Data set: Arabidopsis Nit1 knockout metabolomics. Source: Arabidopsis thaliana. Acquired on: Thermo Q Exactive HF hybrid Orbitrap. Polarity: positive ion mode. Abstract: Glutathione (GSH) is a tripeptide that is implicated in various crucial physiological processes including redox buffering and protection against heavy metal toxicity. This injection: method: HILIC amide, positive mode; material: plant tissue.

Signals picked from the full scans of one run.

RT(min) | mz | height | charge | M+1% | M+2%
4.14 | 188.1284 | 3.1e6 | - | - | -
4.14 | 135.1017 | 8.6e5 | 1 | 8 | -
4.14 | 142.1229 | 7.9e5 | - | - | -
4.15 | 720.5549 | 8.4e5 | - | - | -
4.15 | 335.1106 | 8.1e5 | 1 | 12 | -
4.15 | 319.1368 | 7.9e5 | 1 | 10 | -
4.16 | 225.0871 | 7.9e5 | 1 | 13 | -
4.17 | 61.0399 | 9.7e5 | - | - | -
4.18 | 104.1071 | 9.4e5 | - | - | -
4.19 | 146.0636 | 4.5e6 | - | - | -
4.19 | 270.1187 | 1.2e6 | 1 | 8 | -
4.19 | 291.0482 | 7.9e5 | - | - | -
4.19 | 260.0769 | 5.8e5 | 1 | 11 | -
4.20 | 214.1022 | 5.9e5 | - | - | -
4.21 | 88.0759 | 3.6e6 | - | - | -
4.22 | 275.0739 | 6.2e5 | - | - | -
4.22 | 311.0378 | 6.1e5 | - | - | -
4.23 | 327.0117 | 1.6e6 | - | - | -
4.23 | 184.0642 | 1.4e6 | - | - | -
4.23 | 409.1840 | 8.5e5 | 1 | 30 | -
4.23 | 411.1058 | 7.3e5 | 1 | 21 | -
4.23 | 134.0813 | 7.0e5 | - | - | -
4.23 | 156.1022 | 6.5e5 | - | - | -
4.23 | 381.0952 | 6.0e5 | 1 | 21 | 18
4.23 | 399.1513 | 4.0e6 | 1 | 17 | 8
4.23 | 339.0847 | 1.4e6 | 1 | 14 | 6
4.23 | 385.1475 | 1.2e6 | - | - | -
4.23 | 401.1215 | 9.9e5 | 1 | 17 | -
4.23 | 92.0371 | 9.7e5 | - | - | -
4.23 | 421.1332 | 7.4e5 | 1 | 20 | -
4.23 | 437.1070 | 6.5e5 | 1 | 18 | -
4.23 | 210.1103 | 5.5e5 | - | - | -
4.24 | 116.0708 | 7.1e5 | - | - | -
4.24 | 257.0425 | 6.8e5 | 1 | 10 | -
4.26 | 144.9824 | 4.0e6 | - | - | -
4.27 | 170.1178 | 4.9e6 | - | - | -
4.27 | 318.1552 | 2.9e6 | 1 | 15 | -
4.27 | 156.1134 | 1.6e6 | - | - | -
4.27 | 380.1921 | 1.6e6 | 1 | 17 | -
4.27 | 284.0626 | 1.2e6 | 1 | 9 | 10
4.27 | 301.1399 | 1.2e6 | 1 | 15 | -
4.27 | 207.1384 | 1.0e6 | 1 | 14 | -
4.27 | 222.0434 | 8.1e5 | - | - | -
4.27 | 115.0756 | 7.9e5 | - | - | -
4.27 | 230.9906 | 2.5e6 | 1 | 7 | 7
4.27 | 130.1592 | 2.3e6 | - | - | -
4.27 | 236.1132 | 1.9e6 | 1 | 9 | -
4.28 | 163.1331 | 2.2e6 | - | - | -
4.29 | 784.5836 | 1.4e6 | 1 | 38 | 28
4.29 | 163.0756 | 7.5e5 | 1 | 10 | -
4.29 | 319.1292 | 6.8e5 | 1 | 17 | -
4.29 | 856.5248 | 6.5e5 | 1 | 51 | -
4.31 | 782.5698 | 4.9e6 | 1 | 46 | -
4.31 | 834.5406 | 1.6e6 | 1 | 54 | 21
4.31 | 360.1659 | 1.6e6 | 1 | 18 | -
4.31 | 160.0759 | 1.1e6 | - | - | -
4.31 | 243.1230 | 8.3e5 | 1 | 12 | -
4.31 | 350.0941 | 7.8e5 | - | - | -
4.31 | 225.1124 | 7.7e5 | - | - | -
4.31 | 191.1028 | 7.5e5 | - | - | -
4.31 | 351.1017 | 6.3e5 | 1 | 24 | -
4.31 | 261.1337 | 5.8e5 | - | - | -
4.31 | 418.1350 | 5.4e5 | 1 | 21 | -
4.32 | 88.0758 | 3.5e6 | - | - | -
4.32 | 214.0851 | 1.3e6 | - | - | -
4.32 | 104.1071 | 1.2e6 | - | - | -
4.34 | 163.1330 | 2.0e6 | - | - | -
4.36 | 61.0400 | 8.4e5 | - | - | -
4.36 | 291.1741 | 3.5e6 | 1 | 14 | 4
4.36 | 778.5392 | 3.4e6 | 1 | 51 | -
4.36 | 756.5547 | 3.4e6 | 1 | 49 | -
4.36 | 758.5698 | 2.7e6 | 1 | 44 | 16
4.36 | 404.2285 | 1.5e6 | 1 | 20 | -
4.36 | 390.1764 | 1.2e6 | 1 | 18 | -
4.36 | 800.5078 | 8.9e5 | 1 | 41 | 18
4.36 | 193.0863 | 7.8e5 | 1 | 12 | -
4.37 | 104.1071 | 1.5e6 | - | - | -
4.38 | 144.9824 | 3.5e6 | - | - | -
4.38 | 89.0599 | 6.5e5 | - | - | -
4.39 | 268.1395 | 3.1e6 | 1 | 11 | -
4.39 | 156.1134 | 1.5e6 | - | - | -
4.39 | 379.0964 | 9.9e5 | - | - | -
4.39 | 273.0949 | 6.1e5 | - | - | -
4.39 | 104.1072 | 1.5e6 | - | - | -
4.39 | 503.3223 | 1.3e6 | 1 | 29 | -
4.39 | 798.4928 | 1.1e6 | 1 | 49 | -
4.39 | 289.0689 | 8.3e5 | 1 | 12 | -
4.40 | 321.1451 | 8.3e5 | 1 | 22 | -
4.41 | 329.0728 | 8.6e5 | 1 | 13 | -
4.41 | 543.3149 | 7.4e5 | - | - | -
4.43 | 146.0636 | 4.0e6 | - | - | -
4.43 | 61.0400 | 1.2e6 | - | - | -
4.43 | 122.0966 | 7.5e5 | - | - | -
4.46 | 170.1178 | 4.2e6 | - | - | -
4.46 | 144.9824 | 3.7e6 | - | - | -
4.46 | 156.1134 | 1.6e6 | - | - | -
4.46 | 92.0371 | 1.0e6 | - | - | -
4.46 | 257.1135 | 8.7e5 | 1 | 12 | -
4.46 | 559.2888 | 6.0e5 | - | - | -
4.46 | 116.0708 | 5.9e5 | - | - | -
4.46 | 153.0912 | 5.5e5 | 1 | 14 | -
4.46 | 291.2362 | 3.4e6 | 1 | 17 | -
4.49 | 540.2448 | 3.8e6 | 1 | 28 | 5
4.49 | 219.1018 | 1.2e6 | 1 | 14 | -
4.49 | 122.0966 | 7.1e5 | - | - | -
4.50 | 74.0966 | 8.7e5 | - | - | -
4.50 | 214.1020 | 5.6e5 | - | - | -
4.50 | 88.0759 | 3.5e6 | - | - | -
4.50 | 144.0657 | 2.6e6 | 1 | 7 | -
4.50 | 126.0551 | 1.2e6 | 1 | 6 | -
4.51 | 323.2586 | 6.7e5 | - | - | -
4.55 | 130.1592 | 3.3e6 | - | - | -
4.57 | 156.1134 | 1.9e6 | - | - | -
4.57 | 61.0400 | 1.2e6 | - | - | -
4.57 | 84.0445 | 9.6e5 | - | - | -
4.58 | 166.0726 | 1.1e6 | - | - | -
4.58 | 141.0006 | 1.8e6 | - | - | -
4.60 | 130.1592 | 3.7e6 | 1 | 9 | -
4.60 | 296.1345 | 3.5e6 | 1 | 11 | -
4.60 | 144.9824 | 3.5e6 | - | - | -
4.60 | 371.2183 | 2.3e6 | 1 | 24 | -
4.60 | 317.0639 | 2.2e6 | 1 | 10 | 6
4.60 | 674.4403 | 1.5e6 | 1 | 35 | -
4.60 | 672.4246 | 1.3e6 | - | - | -
4.60 | 267.1443 | 1.1e6 | 1 | 14 | -
4.60 | 284.1708 | 9.9e5 | 1 | 14 | -
4.60 | 301.0899 | 6.4e5 | 1 | 11 | -
4.60 | 579.5357 | 6.0e5 | 1 | 42 | -
4.60 | 279.1079 | 5.4e5 | - | - | -
4.62 | 162.0552 | 1.5e6 | 1 | 7 | -
4.62 | 409.1738 | 8.8e5 | - | - | -
4.65 | 650.4402 | 9.2e5 | 1 | 34 | 11
4.65 | 393.2002 | 8.3e5 | 1 | 20 | -
4.65 | 438.0627 | 3.8e6 | 1 | 20 | 11
4.65 | 289.1263 | 3.0e6 | 1 | 12 | -
4.65 | 305.1003 | 2.1e6 | 1 | 12 | 6
4.65 | 371.3275 | 2.1e6 | 1 | 24 | -
4.65 | 379.0965 | 1.1e6 | 1 | 22 | -
4.65 | 92.0371 | 9.3e5 | - | - | -
4.65 | 308.1322 | 6.5e5 | 1 | 19 | -
4.65 | 425.1215 | 6.3e5 | 1 | 17 | -
4.65 | 716.5235 | 5.5e5 | 1 | 49 | -
4.66 | 144.9824 | 3.9e6 | - | - | -
4.66 | 422.0887 | 3.4e6 | 1 | 19 | 3
4.66 | 341.0640 | 1.4e6 | - | - | -
4.66 | 319.0795 | 1.4e6 | 1 | 12 | -
4.66 | 298.1502 | 1.1e6 | 1 | 14 | -
4.66 | 148.0606 | 1.1e6 | - | - | -
4.66 | 320.1346 | 1.0e6 | 1 | 11 | -
4.66 | 303.1056 | 9.5e5 | 1 | 12 | -
4.66 | 559.2887 | 8.6e5 | 1 | 27 | -
4.66 | 167.0930 | 8.5e5 | - | - | -
4.66 | 233.0595 | 6.6e5 | - | - | -
4.66 | 210.1104 | 6.5e5 | 1 | 10 | -
4.66 | 409.1479 | 5.9e5 | 1 | 18 | -
4.66 | 558.1915 | 5.7e5 | 1 | 36 | -
4.66 | 714.5076 | 5.6e5 | 1 | 41 | -
4.67 | 230.9906 | 5.2e6 | 1 | 6 | 7
4.67 | 210.0613 | 2.5e6 | 1 | 8 | -
4.67 | 325.0899 | 1.1e6 | - | - | -
4.67 | 215.0165 | 7.6e5 | - | - | -
4.68 | 214.0804 | 6.3e5 | - | - | -
4.69 | 259.0793 | 1.7e6 | - | - | -
4.69 | 113.1636 | 1.6e6 | - | - | -
4.69 | 543.3149 | 1.5e6 | - | - | -
4.69 | 275.0533 | 1.4e6 | 1 | 13 | -
4.69 | 254.1238 | 1.1e6 | 1 | 11 | -
4.69 | 526.2632 | 1.1e6 | 1 | 21 | -
4.69 | 542.2348 | 5.8e5 | - | - | -
4.69 | 503.3222 | 5.6e5 | 1 | 23 | -
4.69 | 545.2004 | 5.6e5 | - | - | -
4.69 | 116.0790 | 7.0e5 | - | - | -
4.71 | 540.2448 | 3.7e6 | 1 | 29 | -
4.71 | 114.0664 | 1.4e6 | - | - | -
4.71 | 219.1019 | 1.1e6 | - | - | -
4.72 | 408.0520 | 1.8e6 | - | - | -
4.72 | 116.0792 | 1.3e6 | - | - | -
4.72 | 304.2062 | 1.0e6 | - | - | -
4.72 | 561.1742 | 1.0e6 | 1 | 39 | -
4.72 | 115.5524 | 6.2e5 | - | - | -
4.72 | 295.0852 | 5.6e5 | - | - | -
4.72 | 118.6480 | 6.4e5 | - | - | -
4.72 | 139.0671 | 5.8e5 | - | - | -
4.72 | 117.4339 | 5.6e5 | - | - | -
4.73 | 117.0899 | 4.0e6 | 1 | 10 | 28
4.73 | 234.1601 | 1.6e6 | - | - | -
4.73 | 117.1086 | 1.4e6 | - | - | -
4.73 | 392.0780 | 1.3e6 | 1 | 11 | -
4.73 | 117.0943 | 5.9e5 | - | - | -
4.75 | 517.1861 | 5.6e5 | - | - | -
4.75 | 451.2119 | 5.8e5 | - | - | -
4.75 | 674.4396 | 5.6e5 | - | - | -
4.76 | 214.0994 | 5.9e5 | - | - | -
4.77 | 528.1807 | 4.6e6 | 1 | 24 | 2
4.77 | 385.1358 | 9.6e5 | - | - | -
4.77 | 672.4241 | 9.1e5 | - | - | -
4.77 | 224.0921 | 8.6e5 | - | - | -
4.77 | 130.0654 | 8.3e5 | - | - | -
4.77 | 318.3008 | 8.1e5 | 1 | 14 | -
4.77 | 650.4397 | 7.5e5 | 1 | 36 | -
4.77 | 160.0759 | 6.8e5 | - | - | -
4.78 | 142.0865 | 2.2e6 | - | - | -
4.78 | 136.0620 | 2.2e6 | - | - | -
4.78 | 418.1353 | 2.0e6 | - | - | -
4.78 | 137.0460 | 9.4e5 | - | - | -
4.78 | 67.0246 | 6.2e5 | - | - | -
4.78 | 269.1016 | 5.7e5 | - | - | -
4.79 | 417.1332 | 3.6e6 | - | - | -
4.79 | 267.0980 | 3.2e6 | - | - | -
4.79 | 478.1241 | 2.1e6 | 1 | 17 | 7
4.79 | 300.1658 | 1.6e6 | - | - | -
4.79 | 371.3273 | 1.5e6 | - | - | -
4.79 | 400.1067 | 1.3e6 | - | - | -
4.79 | 353.1642 | 1.2e6 | - | - | -
4.79 | 342.2280 | 8.7e5 | 1 | 15 | -
4.79 | 416.4332 | 6.9e5 | - | - | -
4.79 | 323.2586 | 6.4e5 | - | - | -
4.79 | 103.0579 | 5.6e5 | - | - | -
4.79 | 495.1505 | 5.6e5 | - | - | -
4.80 | 138.1279 | 2.4e6 | 1 | 9 | -
4.80 | 218.1035 | 2.4e6 | - | - | -
4.80 | 436.1232 | 9.9e5 | 1 | 15 | -
4.80 | 103.8153 | 8.3e5 | - | - | -
4.80 | 420.1493 | 8.2e5 | - | - | -
4.80 | 104.3996 | 7.8e5 | - | - | -
4.80 | 210.0764 | 6.2e5 | - | - | -
4.80 | 102.8212 | 6.0e5 | - | - | -
4.80 | 105.4167 | 6.0e5 | - | - | -
4.80 | 170.1000 | 5.9e5 | - | - | -
4.80 | 240.2326 | 5.6e5 | - | - | -
4.80 | 103.1313 | 5.5e5 | - | - | -
4.81 | 86.0966 | 1.7e6 | - | - | -
4.82 | 214.1019 | 7.0e5 | - | - | -
4.83 | 104.1029 | 3.1e6 | - | - | -
4.83 | 108.1322 | 1.8e6 | - | - | -
4.83 | 104.1157 | 5.7e5 | - | - | -
4.84 | 372.2023 | 4.7e6 | 1 | 20 | -
4.84 | 86.0966 | 2.5e6 | 1 | 5 | -
4.84 | 155.0704 | 2.3e6 | 1 | 9 | -
4.84 | 208.0430 | 9.1e5 | - | - | -
4.84 | 100.1122 | 9.1e5 | - | - | -
4.84 | 350.1451 | 8.8e5 | - | - | -
4.84 | 373.0899 | 6.7e5 | 1 | 12 | -
4.84 | 95.0493 | 6.6e5 | - | - | -
4.84 | 379.0962 | 6.5e5 | - | - | -
4.84 | 370.0961 | 2.5e6 | 1 | 18 | -
4.84 | 146.0603 | 1.7e6 | 1 | 14 | -
4.84 | 171.0654 | 6.9e5 | - | - | -
4.84 | 613.4832 | 6.0e5 | - | - | -
4.84 | 357.1160 | 5.4e5 | - | - | -
4.85 | 404.1921 | 4.9e6 | 1 | 22 | 4
4.85 | 528.1807 | 3.8e6 | 1 | 29 | 8
4.85 | 104.1116 | 2.0e6 | - | - | -
4.86 | 291.0295 | 3.3e6 | - | - | -
4.86 | 284.1708 | 8.0e5 | - | - | -
4.86 | 104.1136 | 6.6e5 | - | - | -
4.87 | 267.1443 | 6.4e5 | - | - | -
4.88 | 392.0760 | 3.1e6 | 1 | 21 | -
4.88 | 408.0520 | 2.8e6 | 1 | 20 | 10
4.88 | 425.1215 | 1.9e6 | 1 | 16 | -
4.88 | 61.0400 | 1.1e6 | - | - | -
4.88 | 409.1476 | 8.2e5 | 1 | 22 | -
4.88 | 354.1764 | 9.3e5 | 1 | 16 | -
4.89 | 104.1037 | 1.8e6 | - | - | -
4.89 | 289.1262 | 1.1e6 | 1 | 6 | -
4.89 | 305.1002 | 6.3e5 | 1 | 24 | -
4.90 | 214.1020 | 7.1e5 | - | - | -
4.91 | 575.1744 | 8.1e5 | 1 | 30 | -
4.91 | 591.1483 | 9.7e5 | 1 | 34 | -
4.91 | 458.2390 | 5.8e5 | 1 | 26 | -
4.92 | 376.1007 | 1.8e6 | 1 | 24 | -
4.92 | 720.5549 | 1.8e6 | 1 | 49 | 12
4.92 | 460.1820 | 1.1e6 | 1 | 24 | -
4.92 | 676.4554 | 9.4e5 | 1 | 37 | -
4.92 | 481.1112 | 8.0e5 | 1 | 26 | -
4.92 | 326.1239 | 6.2e5 | 1 | 21 | -
4.92 | 324.1302 | 5.4e5 | - | - | -
4.93 | 371.1455 | 3.0e6 | 1 | 21 | 4
4.93 | 192.0657 | 1.8e6 | 1 | 13 | -
4.93 | 319.1365 | 6.7e5 | - | - | -
4.94 | 130.0653 | 1.7e6 | - | - | -
4.94 | 674.4402 | 1.2e6 | 1 | 41 | -
4.95 | 558.1911 | 6.0e5 | 1 | 30 | -
4.95 | 214.0804 | 7.2e5 | - | - | -
4.96 | 88.0758 | 3.7e6 | - | - | -
4.96 | 64.3508 | 6.3e5 | - | - | -
4.97 | 528.1805 | 4.9e6 | 1 | 32 | 3
4.97 | 470.1451 | 2.4e6 | 1 | 25 | 3
4.97 | 160.0758 | 1.3e6 | - | - | -
4.97 | 505.1823 | 1.1e6 | 1 | 29 | -
4.97 | 140.0820 | 8.6e5 | 1 | 12 | -
4.97 | 97.0762 | 7.1e5 | - | - | -
4.98 | 104.1261 | 8.1e5 | - | - | -
4.98 | 130.0653 | 4.6e6 | 1 | 10 | -
4.98 | 287.0553 | 1.3e6 | 1 | 19 | -
4.98 | 259.1234 | 1.0e6 | - | - | -
4.98 | 289.1339 | 5.9e5 | - | - | -
4.98 | 338.1634 | 5.5e5 | - | - | -
4.99 | 146.0636 | 5.0e6 | - | - | -
4.99 | 130.0501 | 3.7e6 | - | - | -
4.99 | 160.0759 | 3.0e6 | 1 | 12 | -
4.99 | 153.1275 | 2.0e6 | 1 | 13 | -
4.99 | 177.0661 | 1.9e6 | 1 | 13 | -
4.99 | 92.0370 | 1.4e6 | - | - | -
4.99 | 500.1550 | 7.2e5 | - | - | -
4.99 | 676.4558 | 6.8e5 | - | - | -
5.00 | 105.1041 | 1.5e6 | - | - | -
5.01 | 118.0653 | 2.3e6 | - | - | -
5.01 | 436.1231 | 7.0e5 | 1 | 12 | 15
5.01 | 339.1192 | 6.4e5 | - | - | -
5.02 | 138.1279 | 3.6e6 | 1 | 10 | -
5.02 | 438.2339 | 3.2e6 | 1 | 21 | -
5.02 | 218.1035 | 3.0e6 | 1 | 12 | 9
5.02 | 478.1240 | 2.8e6 | 1 | 21 | 13
5.02 | 314.1813 | 1.4e6 | 1 | 8 | -
5.02 | 302.1238 | 1.4e6 | 1 | 15 | -
5.02 | 108.1322 | 1.3e6 | - | - | -
5.02 | 170.1001 | 8.2e5 | - | - | -
5.02 | 674.4403 | 5.7e5 | 1 | 39 | -
5.02 | 129.1024 | 1.4e6 | - | - | -
5.02 | 481.1351 | 6.8e5 | 1 | 32 | -
5.02 | 420.1488 | 6.3e5 | - | - | -
5.03 | 570.2189 | 3.0e6 | 1 | 34 | 7
5.04 | 373.1287 | 4.8e6 | 1 | 21 | -
5.04 | 355.1181 | 1.5e6 | 1 | 21 | -
5.04 | 474.2338 | 8.7e5 | 1 | 25 | -
5.04 | 600.2294 | 6.5e5 | - | - | -
5.04 | 219.0655 | 5.5e5 | - | - | -
5.05 | 137.0599 | 5.8e5 | - | - | -
5.05 | 88.0758 | 3.5e6 | - | - | -
5.06 | 111.0918 | 1.4e6 | - | - | -
5.06 | 83.0605 | 1.3e6 | - | - | -
5.07 | 70.0653 | 1.8e6 | - | - | -
5.07 | 124.0871 | 1.1e6 | - | - | -
5.07 | 318.3007 | 5.5e5 | 1 | 13 | -
5.08 | 399.2165 | 2.2e6 | 1 | 18 | -
5.08 | 118.0653 | 2.0e6 | - | - | -
5.08 | 377.1609 | 1.3e6 | 1 | 15 | -
5.08 | 393.1350 | 1.2e6 | 1 | 19 | 10
5.08 | 400.2368 | 1.2e6 | - | - | -
5.08 | 459.1634 | 9.0e5 | 1 | 23 | -
5.08 | 443.1894 | 7.9e5 | 1 | 24 | -
5.08 | 175.1154 | 9.2e5 | - | - | -
5.08 | 101.0792 | 5.8e5 | - | - | -
5.09 | 142.0977 | 4.7e6 | 1 | 8 | -
5.09 | 516.1806 | 1.8e6 | 1 | 32 | -
5.09 | 125.0711 | 7.7e5 | - | - | -
5.10 | 112.0758 | 3.9e6 | 1 | 6 | -
5.10 | 70.0653 | 2.3e6 | 1 | 7 | -
5.10 | 140.0708 | 1.9e6 | 1 | 9 | -
5.10 | 449.1924 | 1.2e6 | 1 | 17 | -
5.10 | 378.1875 | 1.0e6 | 1 | 11 | -
5.10 | 64.3508 | 7.9e5 | - | - | -
5.10 | 461.2249 | 7.8e5 | 1 | 20 | -
5.10 | 501.2632 | 6.3e5 | 1 | 22 | -
5.10 | 351.1769 | 5.9e5 | - | - | -
5.11 | 287.0553 | 1.1e6 | 1 | 20 | -
5.11 | 72.0809 | 5.4e5 | - | - | -
5.12 | 163.1331 | 2.3e6 | - | - | -
5.12 | 176.1106 | 2.6e6 | 1 | 7 | -
5.12 | 116.0708 | 2.0e6 | - | - | -
5.13 | 196.0464 | 4.5e6 | 1 | 7 | 9
5.15 | 270.1551 | 1.4e6 | 1 | 10 | -
5.15 | 422.1074 | 7.2e5 | - | - | -
5.15 | 291.1819 | 6.8e5 | 1 | 23 | -
5.15 | 406.1336 | 5.9e5 | - | - | -
5.15 | 124.1123 | 2.5e6 | 1 | 10 | -
5.15 | 118.0653 | 2.1e6 | - | - | -
5.15 | 204.0878 | 2.0e6 | 1 | 7 | 6
5.15 | 481.1350 | 1.8e6 | 1 | 17 | 12
5.15 | 458.2393 | 1.3e6 | 1 | 24 | -
5.15 | 464.1084 | 1.2e6 | 1 | 15 | -
5.16 | 77.0390 | 6.1e5 | - | - | -
5.17 | 129.1024 | 1.4e6 | - | - | -
5.18 | 293.1170 | 2.3e6 | 1 | 12 | -
5.18 | 117.0574 | 1.5e6 | - | - | -
5.18 | 314.1813 | 8.5e5 | 1 | 13 | -
5.18 | 211.0605 | 7.7e5 | 1 | 14 | -
5.18 | 527.3333 | 6.6e5 | 1 | 27 | -
5.18 | 214.1021 | 6.2e5 | - | - | -
5.18 | 542.2604 | 6.2e5 | 1 | 19 | -
5.20 | 326.1239 | 7.7e5 | 1 | 17 | -
5.21 | 457.2075 | 6.4e5 | 1 | 28 | -
5.22 | 191.1432 | 6.8e5 | 1 | 12 | -
5.22 | 341.1349 | 6.3e5 | 1 | 20 | -
5.23 | 130.0501 | 3.2e6 | - | - | -
5.23 | 343.0998 | 1.6e6 | 1 | 15 | 8
5.23 | 511.3595 | 1.4e6 | - | - | -
5.23 | 437.0786 | 8.3e5 | 1 | 22 | -
5.23 | 402.2492 | 7.8e5 | 1 | 18 | -
5.23 | 388.1610 | 6.8e5 | - | - | -
5.23 | 324.1084 | 6.1e5 | - | - | -
5.23 | 525.3643 | 5.8e5 | 1 | 24 | -
5.23 | 421.1049 | 5.4e5 | - | - | -
5.24 | 146.0636 | 5.0e6 | - | - | -
5.24 | 506.1665 | 3.7e6 | 1 | 26 | 5
5.24 | 520.3405 | 3.5e6 | 1 | 28 | -
5.24 | 275.1105 | 9.5e5 | - | - | -
5.24 | 298.1865 | 7.8e5 | 1 | 7 | -
5.24 | 289.1341 | 6.4e5 | 1 | 18 | -
